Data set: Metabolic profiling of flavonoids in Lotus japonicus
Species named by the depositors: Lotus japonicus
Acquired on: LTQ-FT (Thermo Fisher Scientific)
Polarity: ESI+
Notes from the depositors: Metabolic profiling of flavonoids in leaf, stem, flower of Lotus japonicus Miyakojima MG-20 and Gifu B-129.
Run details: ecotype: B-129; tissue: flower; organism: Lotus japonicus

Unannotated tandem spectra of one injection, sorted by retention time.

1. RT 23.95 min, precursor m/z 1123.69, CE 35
863.51  1.56 | 864.61  1.66 | 898.58  2.30 | 994.64  7.68 | 995.65  4.68 | 996.78  1.73 | 1037.70  3.40 | 1038.65  2.29 | 1061.69  1.82 | 1065.64  100.00 | 1066.65  61.43 | 1067.63  18.53 | 1095.66  3.36 | 1096.67  2.16 | 1105.67  22.64 | 1106.69  15.10 | 1107.69  6.16

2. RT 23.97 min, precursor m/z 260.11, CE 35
97.95  100.00 | 98.96  5.40 | 139.99  2.59 | 162.09  1.05 | 242.13  35.25 | 243.22  3.94

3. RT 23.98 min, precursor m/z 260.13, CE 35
98.00  100.00 | 99.06  6.26 | 140.12  4.65 | 242.14  30.91 | 243.12  2.74

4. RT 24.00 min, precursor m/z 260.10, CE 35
98.01  100.00 | 99.13  4.11 | 140.07  4.20 | 224.15  1.07 | 242.09  33.64 | 243.21  2.98

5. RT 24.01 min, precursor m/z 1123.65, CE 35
863.57  2.78 | 864.76  1.22 | 898.40  2.39 | 948.87  1.71 | 994.62  6.41 | 995.63  4.95 | 996.70  1.80 | 1037.76  2.95 | 1038.68  2.66 | 1061.70  1.29 | 1065.66  100.00 | 1066.68  65.53 | 1067.78  19.71 | 1095.13  1.05 | 1095.81  3.46 | 1096.78  2.18 | 1105.68  24.58 | 1106.68  12.84 | 1107.67  6.09

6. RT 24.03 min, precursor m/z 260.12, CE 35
98.05  100.00 | 99.03  5.64 | 140.10  3.30 | 242.11  32.98 | 243.05  3.00

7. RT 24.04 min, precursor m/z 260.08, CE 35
97.98  100.00 | 99.03  7.32 | 140.12  2.90 | 242.08  34.25 | 243.24  4.65

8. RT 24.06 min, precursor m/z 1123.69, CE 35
863.48  2.35 | 864.58  1.03 | 898.50  1.15 | 948.58  1.42 | 994.60  7.16 | 995.65  3.73 | 996.60  1.46 | 1037.67  3.35 | 1038.61  2.51 | 1039.60  1.12 | 1061.68  1.31 | 1062.69  1.13 | 1065.62  100.00 | 1066.65  58.25 | 1067.70  18.75 | 1095.65  3.29 | 1096.63  2.56 | 1105.60  23.69 | 1106.68  16.74 | 1107.69  4.62

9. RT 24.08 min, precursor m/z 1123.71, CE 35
863.45  2.53 | 864.49  1.44 | 898.59  1.45 | 948.61  1.40 | 994.59  6.54 | 995.72  4.21 | 996.73  1.15 | 1037.65  4.36 | 1038.68  2.21 | 1061.70  1.90 | 1065.64  100.00 | 1066.57  58.11 | 1067.58  18.79 | 1095.71  2.92 | 1096.67  2.34 | 1105.68  20.04 | 1106.65  15.38 | 1107.71  4.90

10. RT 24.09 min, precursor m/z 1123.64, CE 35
863.47  2.06 | 864.42  2.11 | 898.40  1.28 | 994.58  7.79 | 995.55  4.83 | 996.58  1.28 | 1037.62  3.66 | 1038.57  1.32 | 1039.84  1.17 | 1061.76  1.36 | 1062.66  1.02 | 1065.58  100.00 | 1066.63  64.89 | 1067.62  18.42 | 1095.74  2.21 | 1096.78  2.57 | 1105.59  21.24 | 1106.64  14.76 | 1107.77  4.45

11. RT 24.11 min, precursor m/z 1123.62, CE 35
863.63  2.80 | 864.48  1.11 | 898.66  1.57 | 994.53  7.38 | 995.59  4.44 | 996.59  2.06 | 1037.61  4.46 | 1038.64  1.86 | 1039.73  1.03 | 1061.70  1.40 | 1062.76  1.29 | 1065.65  100.00 | 1066.65  59.08 | 1067.64  18.38 | 1095.62  3.25 | 1096.68  2.85 | 1097.76  1.69 | 1105.69  23.39 | 1106.72  12.79 | 1107.75  4.47

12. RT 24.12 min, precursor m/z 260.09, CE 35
97.99  100.00 | 99.06  5.49 | 140.11  2.47 | 242.07  30.79 | 243.09  4.98
